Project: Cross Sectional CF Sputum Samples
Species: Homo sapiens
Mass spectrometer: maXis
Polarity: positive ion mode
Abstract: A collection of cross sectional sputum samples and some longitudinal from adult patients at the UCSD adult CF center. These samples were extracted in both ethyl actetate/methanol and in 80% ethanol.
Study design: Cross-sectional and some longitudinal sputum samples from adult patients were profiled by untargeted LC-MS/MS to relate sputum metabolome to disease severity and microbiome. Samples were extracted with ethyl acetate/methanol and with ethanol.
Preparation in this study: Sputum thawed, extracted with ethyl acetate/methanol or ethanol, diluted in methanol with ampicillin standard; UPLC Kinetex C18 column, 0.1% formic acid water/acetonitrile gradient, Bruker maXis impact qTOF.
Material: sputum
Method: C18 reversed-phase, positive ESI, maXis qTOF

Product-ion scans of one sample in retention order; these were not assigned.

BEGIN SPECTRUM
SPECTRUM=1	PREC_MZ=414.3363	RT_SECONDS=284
mz	Abundance
93.9588	11
98.0981	8
125.8600	7
130.9984	9
133.9590	8
135.0056	8
136.0702	7
156.9795	8
184.9956	7
186.0462	7
195.0960	8
212.0389	9
216.0524	7
226.2835	6
235.9232	6
238.9802	9
239.0110	7
258.9885	6
260.1223	7
290.2379	6
300.1319	5
350.2304	7
358.0413	8
365.2921	6
376.1505	4
412.3254	10
414.3365	100
END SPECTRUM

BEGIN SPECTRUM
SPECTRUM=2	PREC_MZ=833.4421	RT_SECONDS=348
mz	Abundance
120.0823	16
129.1031	13
136.0748	11
187.0670	11
205.1086	15
215.1451	11
277.1537	14
318.1935	14
328.1854	12
332.1152	11
362.2815	11
382.7213	12
396.1688	14
397.6777	14
408.1438	14
412.1778	13
419.2376	19
437.1909	100
438.1960	24
447.0700	13
460.1863	11
480.1989	13
572.8425	12
714.8484	13
721.9935	13
722.7254	12
749.0129	11
765.1868	11
END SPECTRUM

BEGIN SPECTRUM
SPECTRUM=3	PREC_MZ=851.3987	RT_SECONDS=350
mz	Abundance
84.0529	6
113.8909	7
115.0820	6
120.0811	11
130.1080	6
173.0888	7
215.1358	6
242.1466	6
294.9951	6
354.1736	7
364.8477	6
424.2351	6
426.6748	6
437.1931	100
438.1994	26
439.1961	15
444.4177	6
453.1644	9
461.7742	6
478.3104	6
491.7285	6
540.3546	6
668.3127	8
721.0059	7
792.2233	6
792.8501	6
807.9932	22
815.2843	6
END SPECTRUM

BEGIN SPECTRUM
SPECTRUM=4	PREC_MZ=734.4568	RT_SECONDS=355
mz	Abundance
98.0981	11
110.0730	13
120.0870	8
143.0801	9
171.1147	9
176.8781	10
201.1255	9
240.9512	8
254.0949	9
295.9795	8
304.2790	10
319.3083	8
360.2189	12
392.2932	8
415.0851	8
432.0009	12
434.7322	9
437.1906	100
437.2567	10
438.1983	51
439.1903	14
489.2414	9
519.2668	9
591.6939	9
625.1414	8
667.9227	9
693.8940	10
697.3806	8
END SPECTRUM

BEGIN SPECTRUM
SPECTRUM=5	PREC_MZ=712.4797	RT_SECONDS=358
mz	Abundance
129.1031	16
183.1103	13
213.1227	11
262.2545	15
263.2445	11
277.9650	14
280.2266	11
280.2617	100
281.2639	24
298.2781	40
299.2770	18
308.9987	16
319.1693	11
366.4135	14
371.1892	12
381.1866	13
400.0875	12
409.1724	12
437.1896	12
443.8602	11
452.9441	13
453.1684	13
477.2064	13
511.0815	11
519.1982	11
537.1198	11
568.3265	14
637.0809	11
END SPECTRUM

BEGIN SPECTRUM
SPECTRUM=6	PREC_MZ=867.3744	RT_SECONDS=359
mz	Abundance
53.9688	7
133.9865	8
171.1093	8
176.0618	7
186.1219	7
187.0750	7
285.0222	6
357.1651	7
377.2227	7
380.1084	7
395.9629	8
410.4883	8
431.2074	7
437.1888	17
438.1954	16
439.2070	6
453.1653	100
453.2312	10
454.1725	27
455.1673	24
456.1597	6
459.2187	7
490.2868	6
543.0886	6
551.1653	6
609.3221	7
611.2815	7
794.4400	8
END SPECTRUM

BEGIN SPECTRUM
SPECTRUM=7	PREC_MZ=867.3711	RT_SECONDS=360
mz	Abundance
122.0577	8
130.0717	7
144.0685	6
147.0785	6
172.0338	6
216.1108	8
259.0845	8
267.0675	6
267.2657	7
278.6982	6
285.2507	6
309.1318	7
404.9214	6
427.4472	8
432.2527	7
437.1922	10
438.1901	14
453.1669	100
454.1694	39
455.1734	29
456.1636	12
481.2583	7
562.7534	7
568.7867	7
598.7988	6
611.0068	6
618.1526	8
692.2712	8
END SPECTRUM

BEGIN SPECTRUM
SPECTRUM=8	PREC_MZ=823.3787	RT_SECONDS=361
mz	Abundance
103.0518	12
121.0299	16
132.0767	14
136.0735	15
183.1132	14
184.0803	14
215.1387	15
260.9501	12
270.9605	11
290.1600	12
332.9309	15
339.2648	11
356.1855	11
403.8901	12
407.2649	13
409.1687	16
409.2371	12
412.9613	14
420.8762	12
437.1917	100
438.1953	18
490.2969	26
514.7465	11
568.2227	11
600.3077	12
606.7736	14
635.0309	12
699.7971	11
END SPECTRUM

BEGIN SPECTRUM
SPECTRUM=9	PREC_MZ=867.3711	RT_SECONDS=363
mz	Abundance
437.1936	5
453.1668	100
454.1719	19
455.1670	14
END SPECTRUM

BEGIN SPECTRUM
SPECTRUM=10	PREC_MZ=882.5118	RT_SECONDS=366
mz	Abundance
104.1080	9
105.1082	4
109.1033	4
184.0725	7
342.9989	4
344.1817	5
431.2262	10
437.1928	14
450.2963	7
468.3075	100
469.3106	26
470.3150	7
484.1190	4
490.2954	8
491.2924	6
607.5673	4
694.0771	4
843.9731	5
END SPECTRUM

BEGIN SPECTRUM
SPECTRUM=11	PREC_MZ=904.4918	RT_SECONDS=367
mz	Abundance
104.1075	9
105.1122	4
431.2151	12
437.2015	5
438.1937	4
487.1634	7
490.2891	100
490.3561	6
491.2084	6
491.2938	18
492.2949	5
649.4487	5
END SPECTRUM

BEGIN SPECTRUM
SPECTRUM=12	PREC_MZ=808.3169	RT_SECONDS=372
mz	Abundance
135.0795	13
146.9862	29
152.1627	15
164.9306	15
173.0783	16
173.1253	16
184.0747	63
205.0916	15
207.9941	17
253.9521	13
259.1132	13
267.8477	12
301.3729	12
322.3380	12
337.2812	13
342.9214	13
360.9207	14
389.3029	15
397.1800	17
412.7753	15
437.1934	100
438.1998	21
475.2502	13
481.2188	12
605.5301	13
657.0341	13
749.4973	13
769.2449	17
END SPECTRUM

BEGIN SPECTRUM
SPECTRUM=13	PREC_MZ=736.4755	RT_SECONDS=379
mz	Abundance
104.1077	4
437.1933	100
438.1973	26
439.1961	10
END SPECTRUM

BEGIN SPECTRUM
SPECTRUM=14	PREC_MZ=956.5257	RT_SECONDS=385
mz	Abundance
146.9808	11
183.1454	5
184.0681	6
205.0688	6
228.1051	5
313.2696	5
337.2767	10
338.3170	5
342.1781	6
361.2746	9
435.1836	5
441.2174	5
483.2469	25
483.3098	7
484.2563	6
484.3199	6
486.2073	7
504.3033	13
505.0148	6
542.3211	100
543.3242	48
543.3834	6
544.2808	15
544.3414	6
545.2624	6
546.2856	7
603.8095	5
680.3971	5
END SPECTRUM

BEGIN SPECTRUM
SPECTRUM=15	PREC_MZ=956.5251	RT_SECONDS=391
mz	Abundance
104.1068	18
136.0747	5
363.2847	4
483.2434	16
484.2489	6
542.3200	100
543.3222	30
544.3288	7
566.3268	5
END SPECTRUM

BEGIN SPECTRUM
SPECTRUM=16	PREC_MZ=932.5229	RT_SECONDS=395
mz	Abundance
459.2482	23
460.2505	4
518.3212	100
519.3221	32
520.3244	6
END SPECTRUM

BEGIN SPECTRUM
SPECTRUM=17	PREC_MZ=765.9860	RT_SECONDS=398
mz	Abundance
104.1077	11
129.1008	7
184.0710	20
198.0921	8
313.2717	8
329.1655	8
364.2440	7
455.3080	9
459.2436	29
460.2537	7
478.3197	7
496.3410	11
499.1786	8
511.3762	9
518.3196	100
518.3937	10
519.3249	31
520.3320	7
542.3731	8
553.2721	7
562.3710	7
580.0109	7
601.1891	8
608.4588	9
645.4474	8
705.4822	7
763.2742	8
763.4664	8
END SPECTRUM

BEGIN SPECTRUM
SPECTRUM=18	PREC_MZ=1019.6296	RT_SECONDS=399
mz	Abundance
184.0724	53
185.0756	5
337.2721	11
459.2443	7
496.3386	100
497.3417	30
498.3403	8
518.3244	21
519.3186	13
1014.6761	9
1015.6533	4
END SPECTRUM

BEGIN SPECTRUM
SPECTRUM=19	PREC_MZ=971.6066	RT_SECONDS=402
mz	Abundance
104.1191	6
105.1106	14
159.0933	7
184.0744	7
270.2112	8
300.1796	6
313.2707	15
379.2288	6
437.1883	8
457.8560	7
459.1671	8
459.2446	18
460.2440	6
461.2780	6
495.8092	7
496.2165	7
496.3414	80
496.9031	7
497.3453	13
497.3862	7
497.4572	8
518.3188	100
519.3228	41
520.3251	6
521.3333	8
521.4377	7
531.3116	6
955.7044	7
END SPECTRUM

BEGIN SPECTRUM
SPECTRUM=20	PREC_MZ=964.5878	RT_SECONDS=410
mz	Abundance
308.2938	5
313.2729	86
339.2895	39
340.2912	12
393.2374	9
419.2534	9
449.2632	20
462.2968	19
463.3012	5
467.2757	19
480.3075	100
481.3096	28
482.3140	5
482.3550	7
523.3606	4
END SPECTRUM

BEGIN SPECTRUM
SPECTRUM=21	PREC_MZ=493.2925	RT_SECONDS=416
mz	Abundance
59.0773	9
86.0950	9
95.0835	7
104.1078	8
111.0428	7
120.9708	8
121.1042	8
122.1389	7
123.1229	8
125.0030	24
127.0827	7
155.0352	6
166.0609	9
184.0741	100
185.0780	8
229.0458	8
243.2862	7
248.1973	8
253.0374	8
258.1093	6
294.9643	9
301.1554	7
313.2726	6
337.2647	7
339.2877	21
473.3019	6
478.3340	8
482.0782	6
END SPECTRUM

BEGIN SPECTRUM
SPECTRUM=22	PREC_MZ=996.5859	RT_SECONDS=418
mz	Abundance
155.0075	11
313.2726	100
313.3342	8
314.2777	31
315.2820	9
339.2908	94
339.3623	11
340.2945	28
393.2300	13
449.2660	12
450.2643	15
467.2766	23
468.2726	15
482.3610	8
493.2939	18
507.2682	67
508.2697	69
509.2703	29
510.2843	11
510.3529	73
511.3576	28
512.3578	14
518.3065	10
522.3458	13
529.2427	8
532.3345	18
533.2787	12
544.3533	11
END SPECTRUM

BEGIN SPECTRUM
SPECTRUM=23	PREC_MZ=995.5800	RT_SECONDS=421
mz	Abundance
247.0588	4
313.2720	61
314.2768	18
339.2879	100
340.2939	14
341.2919	5
449.2620	11
450.2655	5
467.2777	13
475.2780	14
476.2920	6
485.2869	5
487.2946	5
493.2910	15
494.2992	6
507.2683	22
508.2722	5
510.3495	14
511.3680	5
533.2825	14
534.2870	5
END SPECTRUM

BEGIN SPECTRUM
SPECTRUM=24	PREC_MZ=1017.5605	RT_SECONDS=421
mz	Abundance
155.0072	8
229.0444	8
313.2715	6
339.2070	7
339.2874	100
340.2914	12
467.2668	7
475.2830	25
476.2798	7
493.2913	21
507.2675	90
508.2685	26
508.3726	16
510.3481	25
511.3003	8
511.3672	6
512.3679	8
529.2568	21
530.2484	11
531.2529	7
532.3350	15
533.2854	75
534.2899	45
534.3686	8
535.2934	6
544.3277	7
555.2621	15
556.2615	6
END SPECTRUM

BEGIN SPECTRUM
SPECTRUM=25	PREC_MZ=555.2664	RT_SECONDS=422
mz	Abundance
104.1038	9
133.1068	9
141.0282	13
151.0173	10
189.0735	10
197.0723	12
198.9740	100
204.1135	11
216.9868	12
217.0323	9
246.9869	9
249.0500	11
251.0272	10
277.0802	10
340.2028	12
344.2111	9
350.1559	10
411.3147	9
452.4115	11
456.1867	9
463.2161	44
464.2257	15
464.3237	9
473.3461	11
480.2034	11
481.2250	11
537.2445	9
555.2657	53
END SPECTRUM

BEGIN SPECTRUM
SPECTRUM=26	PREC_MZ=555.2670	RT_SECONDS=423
mz	Abundance
115.0393	11
118.0825	10
124.9339	10
149.0983	11
155.0080	9
173.0599	11
173.0808	10
198.9735	87
204.0679	9
254.9763	10
259.1195	9
260.7412	9
276.0692	17
304.2925	10
313.2520	10
314.1886	9
374.2788	10
424.1653	11
460.1394	10
462.1437	12
463.2171	100
464.2211	25
466.8542	10
473.3388	18
474.3382	11
481.2318	18
500.1527	10
555.2662	47
END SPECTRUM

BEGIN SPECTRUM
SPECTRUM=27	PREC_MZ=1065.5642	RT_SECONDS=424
mz	Abundance
104.1078	5
183.0190	6
198.9786	6
234.1130	6
253.7369	6
272.2021	5
297.3043	6
339.2942	6
355.1059	7
416.0656	5
445.0005	5
459.9478	5
463.2155	7
465.3295	5
509.1154	6
510.3563	10
511.3577	6
514.7511	6
532.3342	6
533.2800	6
555.0227	6
555.2666	100
556.2675	20
557.2796	10
634.7455	5
766.5587	7
768.5825	9
1061.4966	9
END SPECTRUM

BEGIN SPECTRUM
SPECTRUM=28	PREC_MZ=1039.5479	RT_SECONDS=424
mz	Abundance
195.0007	5
339.2882	25
340.2949	9
341.3036	4
473.2656	5
475.2829	6
493.2910	7
494.3029	5
511.2951	4
529.2441	18
530.2548	7
530.3658	5
532.3348	14
533.2843	100
534.2824	13
555.2643	20
END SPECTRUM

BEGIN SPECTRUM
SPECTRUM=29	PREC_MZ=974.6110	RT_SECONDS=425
mz	Abundance
104.1099	14
264.0097	11
275.0597	12
306.0811	16
314.2783	12
317.2052	10
329.0251	13
335.0235	11
340.2872	18
367.9337	15
406.0503	11
443.1531	11
449.2671	22
452.3017	14
464.3152	100
464.9408	11
465.3112	21
466.3148	11
475.2807	13
479.2544	13
496.3459	14
503.3189	14
506.3025	13
511.3561	15
522.4242	12
552.3705	12
556.2786	11
605.9219	11
END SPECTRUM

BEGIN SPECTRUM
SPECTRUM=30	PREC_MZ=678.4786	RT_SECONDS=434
mz	Abundance
77.8811	10
103.9699	11
121.0636	14
133.0844	10
134.0879	10
135.0056	11
149.1057	12
177.1156	18
178.7866	12
179.0977	11
184.0728	100
193.1295	13
204.0340	12
222.1875	11
247.2027	48
255.1542	13
288.0171	11
291.2955	11
292.2427	13
327.1995	12
336.2908	13
364.1417	11
393.1123	12
478.8365	14
499.2642	12
512.2554	11
649.2461	11
661.4416	14
END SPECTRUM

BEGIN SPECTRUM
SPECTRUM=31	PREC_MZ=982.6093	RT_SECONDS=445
mz	Abundance
104.1066	26
166.0661	7
372.7845	5
441.2010	7
487.2925	6
488.2759	12
488.3357	6
490.2309	6
500.1574	6
504.3050	6
518.3292	6
524.3779	17
546.3535	100
547.2943	6
547.3547	42
548.3571	8
549.2725	8
562.3431	5
569.7543	6
574.3094	5
619.1118	6
641.2331	6
658.3956	5
695.0356	5
833.5546	6
882.5150	5
915.4982	7
922.0239	6
END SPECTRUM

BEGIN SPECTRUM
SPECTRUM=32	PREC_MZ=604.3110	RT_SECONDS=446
mz	Abundance
97.0005	11
98.9821	12
103.0376	15
104.1064	48
121.0671	13
146.9781	33
167.0564	15
172.9528	17
173.0182	16
182.1299	13
184.0747	15
205.0461	13
340.2996	14
341.3079	42
342.3055	19
379.2836	12
403.2351	13
459.2447	11
460.2548	12
469.2370	16
487.2762	100
488.2895	32
540.1375	12
541.3115	16
546.3500	21
546.4296	14
547.3569	29
548.3475	18
END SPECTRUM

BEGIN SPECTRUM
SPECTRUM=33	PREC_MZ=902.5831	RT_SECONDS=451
mz	Abundance
155.0105	7
184.0708	6
187.1050	6
191.0795	6
294.3125	8
327.3251	7
342.3178	6
364.1529	7
392.3644	7
422.3208	7
431.2652	6
445.2727	6
446.3137	6
448.3212	7
449.3517	8
466.3268	100
466.4032	12
467.3319	24
468.3332	16
470.2923	8
513.2994	9
520.1812	7
558.2913	6
577.1562	6
592.2590	8
629.5719	6
760.1907	6
783.3347	7
END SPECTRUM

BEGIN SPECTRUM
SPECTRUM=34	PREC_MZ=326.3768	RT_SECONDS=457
mz	Abundance
117.0652	9
120.0892	14
122.9334	11
157.0617	10
157.8949	14
172.0886	12
184.2072	22
186.2208	55
187.2237	20
188.9451	10
191.9435	9
195.0599	8
195.9605	11
214.9435	8
221.1340	7
225.1278	6
246.0975	7
246.9527	8
246.9870	5
249.0847	9
274.9279	11
285.0024	9
286.1714	14
320.2716	10
326.3751	100
END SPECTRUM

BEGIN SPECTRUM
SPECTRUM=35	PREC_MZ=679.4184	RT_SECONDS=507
mz	Abundance
86.0952	3
100.0769	3
107.0450	2
184.0734	33
185.0721	4
185.0958	2
208.0173	2
233.0255	2
263.1707	3
267.1234	3
269.1295	2
278.3268	2
304.7785	3
314.2665	3
323.1841	4
324.1894	6
329.9383	2
346.1355	2
349.2110	4
404.2300	2
415.2107	2
451.4568	2
466.2494	2
495.3961	4
528.3127	3
566.3718	2
587.9042	2
679.4173	100
END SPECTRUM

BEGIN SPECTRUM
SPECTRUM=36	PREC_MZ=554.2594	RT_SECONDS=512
mz	Abundance
119.0848	5
120.0893	7
121.0933	5
133.0632	6
133.0839	7
134.0626	6
151.0368	5
195.0765	7
198.0615	6
223.9630	6
248.1599	6
254.1423	5
260.0389	7
298.7010	5
301.0694	6
327.1995	6
379.2721	7
419.1816	25
420.1907	6
420.2851	5
441.2052	5
443.1782	5
445.0886	5
451.4058	5
459.5301	7
465.3010	7
528.4024	6
554.2584	100
END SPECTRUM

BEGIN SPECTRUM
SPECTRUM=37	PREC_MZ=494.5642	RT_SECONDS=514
mz	Abundance
104.1079	15
133.0885	9
136.0031	9
139.9703	13
140.0671	12
155.0092	11
184.0722	21
214.9407	15
242.2806	12
243.2927	13
251.0451	22
270.3179	11
288.9864	9
307.1093	16
308.1263	10
317.2479	11
323.1598	10
349.2046	9
363.1673	34
364.1686	20
380.2834	10
382.1659	10
406.1067	10
420.2316	10
441.2150	20
442.2082	10
476.2965	13
494.5695	100
END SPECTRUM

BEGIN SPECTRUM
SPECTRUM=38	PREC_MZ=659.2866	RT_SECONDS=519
mz	Abundance
124.0846	6
126.0298	6
135.0059	4
197.0782	5
203.1834	4
216.0966	5
232.0708	5
245.9108	5
264.2722	4
301.1354	5
337.1013	5
338.0290	5
339.0348	5
371.1787	5
391.1539	5
423.9657	5
467.2592	5
469.1216	4
482.4199	5
526.1803	7
583.2524	7
584.2954	4
584.7472	5
637.2933	4
639.3025	12
645.3126	5
646.6060	6
659.2843	100
END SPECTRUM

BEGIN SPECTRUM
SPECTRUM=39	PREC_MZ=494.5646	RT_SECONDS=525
mz	Abundance
110.0021	7
155.0081	7
157.0268	6
167.0461	5
184.0694	6
195.0765	5
231.0600	6
244.2951	8
251.0475	12
254.2459	7
269.0496	6
274.0320	8
279.1198	6
293.1339	6
307.1149	6
309.1073	5
339.0049	7
342.3548	5
351.8542	8
363.1694	5
405.3176	8
423.3553	6
439.1948	7
441.2260	8
445.3989	7
478.3322	5
492.4297	7
494.5643	100
END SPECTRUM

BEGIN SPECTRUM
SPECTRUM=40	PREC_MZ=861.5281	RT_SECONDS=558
mz	Abundance
120.0086	13
146.9845	19
184.0724	100
245.0725	14
283.0211	23
395.1725	16
479.3762	12
496.3369	12
542.4848	25
543.5000	12
584.2415	11
599.5481	11
602.5892	11
657.3605	13
666.4872	18
666.5769	11
667.4927	21
668.4927	12
676.5244	16
720.5096	11
725.5496	18
726.5524	40
733.5128	17
735.5297	11
793.3988	13
794.6045	22
808.5887	12
858.5701	11
END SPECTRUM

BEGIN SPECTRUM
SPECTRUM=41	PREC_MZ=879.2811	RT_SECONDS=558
mz	Abundance
172.1137	9
184.0728	15
471.1044	100
472.1069	27
473.1010	46
474.1036	12
475.0981	6
END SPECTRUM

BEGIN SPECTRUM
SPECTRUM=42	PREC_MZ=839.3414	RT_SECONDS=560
mz	Abundance
47.9573	6
86.0971	6
87.1037	8
116.0528	18
138.9563	6
146.9772	8
172.1169	23
184.0735	41
227.0783	60
229.0744	16
230.0733	6
245.0894	25
268.0987	6
431.1639	100
432.1657	44
433.1645	21
434.1607	10
653.5546	7
655.5081	7
666.4858	7
724.4924	7
725.5562	11
726.5654	6
777.6014	11
782.5683	8
835.5657	7
837.5551	7
837.6126	11
END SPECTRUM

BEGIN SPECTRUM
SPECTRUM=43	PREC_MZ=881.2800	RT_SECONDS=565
mz	Abundance
86.0952	6
109.1056	11
172.1166	9
184.0724	43
185.0765	5
283.9971	9
286.0385	5
287.0369	7
305.9799	14
406.0633	6
431.1592	7
471.1072	100
472.1024	23
472.1900	6
473.1030	69
473.1667	8
474.1049	35
475.1004	13
542.4899	5
603.5322	11
605.5443	12
606.5598	5
725.5664	6
726.5714	10
727.5720	6
751.5089	8
809.5997	6
878.7012	8
END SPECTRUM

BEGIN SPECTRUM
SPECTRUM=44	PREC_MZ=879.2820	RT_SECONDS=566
mz	Abundance
128.1476	11
146.9820	22
184.0725	100
187.0866	12
248.2483	11
284.9997	11
305.9792	18
471.1046	46
472.1095	26
473.0994	22
478.1900	12
544.2076	14
603.5379	14
613.2119	11
666.4874	16
667.4863	16
695.6613	11
725.5544	21
751.5236	16
761.5998	11
782.5823	11
799.5367	12
809.5620	11
810.5858	17
818.6151	14
819.4980	12
819.6354	23
876.0039	13
END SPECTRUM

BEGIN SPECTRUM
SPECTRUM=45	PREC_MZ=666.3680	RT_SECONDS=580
mz	Abundance
125.8801	9
138.0251	7
175.0165	8
215.1411	14
223.0503	15
271.2023	18
272.2056	12
279.1144	10
283.2534	15
311.3168	8
333.0981	8
335.1749	12
336.1788	8
337.1590	7
433.1541	9
434.1397	7
453.1307	9
454.1232	19
506.1686	8
509.1835	26
565.2463	25
566.2458	9
621.3101	100
622.3179	46
623.3126	17
644.2687	8
645.2968	9
664.6029	8
END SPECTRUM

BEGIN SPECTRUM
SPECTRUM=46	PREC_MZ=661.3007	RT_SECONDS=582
mz	Abundance
89.0570	15
150.1002	17
177.0908	29
180.0995	17
184.0694	23
193.0578	15
197.0055	14
199.1429	14
227.1966	13
267.1067	16
271.1991	13
279.1100	19
282.2739	15
295.1319	14
299.2477	14
335.1692	15
359.2462	22
509.1777	20
539.5928	17
565.2518	27
610.7222	14
621.3089	21
622.2949	15
643.2895	100
644.2871	39
647.4396	17
659.2564	14
659.3528	15
END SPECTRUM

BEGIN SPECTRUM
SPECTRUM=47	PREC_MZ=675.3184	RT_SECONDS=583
mz	Abundance
136.0727	6
146.9799	5
147.0739	4
149.0258	6
165.0293	5
184.0669	4
190.1166	4
196.1416	8
204.1280	6
257.0921	6
258.3175	4
267.2889	6
273.1085	4
319.1665	6
323.1315	4
332.6595	5
353.1914	7
354.1874	5
431.0763	5
444.1084	6
451.3347	5
467.3192	4
489.2330	5
565.2436	10
609.3431	5
622.3071	5
649.5511	5
675.3165	100
END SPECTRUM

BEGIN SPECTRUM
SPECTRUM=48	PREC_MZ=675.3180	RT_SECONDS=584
mz	Abundance
134.9989	14
140.0763	13
141.0803	15
163.1487	13
165.0356	13
165.0918	11
167.0412	10
167.1106	14
205.0236	12
223.0539	11
244.2551	12
245.2689	11
277.0219	15
286.3063	14
286.9929	12
305.2856	13
313.2843	12
325.0640	13
336.1711	12
354.2340	12
453.1059	11
469.2506	11
517.4026	12
524.0027	10
622.3517	11
672.4365	13
673.6742	14
675.3196	100
END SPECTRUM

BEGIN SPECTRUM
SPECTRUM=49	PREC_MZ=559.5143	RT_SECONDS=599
mz	Abundance
90.0615	11
132.9852	18
152.0744	13
175.0374	13
184.8820	12
185.1930	13
215.1008	14
233.0222	12
258.1382	17
287.1844	15
291.6790	15
295.7946	16
298.8727	11
310.7451	12
337.1006	17
341.3000	12
343.1387	12
346.7865	15
357.1541	14
396.3153	15
396.4103	14
417.3356	12
436.2502	14
455.2149	15
467.4001	15
497.3826	13
557.4345	100
559.5164	66
END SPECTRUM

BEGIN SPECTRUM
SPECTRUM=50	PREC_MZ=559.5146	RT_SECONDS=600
mz	Abundance
82.9412	4
109.1053	6
123.0811	5
148.0371	8
152.0082	4
158.9682	8
221.1161	8
254.9954	8
283.1494	8
299.2990	5
305.7820	4
324.3183	6
326.8686	6
361.2757	5
380.8763	6
445.3694	8
453.8840	7
468.3760	9
499.3262	5
514.4216	6
521.4974	8
550.5030	6
557.4397	100
557.5423	7
559.5135	19
END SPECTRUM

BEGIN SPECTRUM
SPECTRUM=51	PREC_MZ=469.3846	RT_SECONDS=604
mz	Abundance
93.0038	8
102.0917	10
104.0087	8
117.1063	12
119.0873	11
123.0792	12
132.9810	11
150.0664	8
175.0326	8
184.8886	10
208.0818	12
227.2569	8
242.2462	8
242.2926	17
243.2435	11
281.1367	10
310.7248	7
337.1079	10
345.6813	9
351.3481	9
370.1609	7
425.7278	8
426.3187	11
433.2048	8
451.7194	7
466.5015	13
467.5020	18
469.3879	100
END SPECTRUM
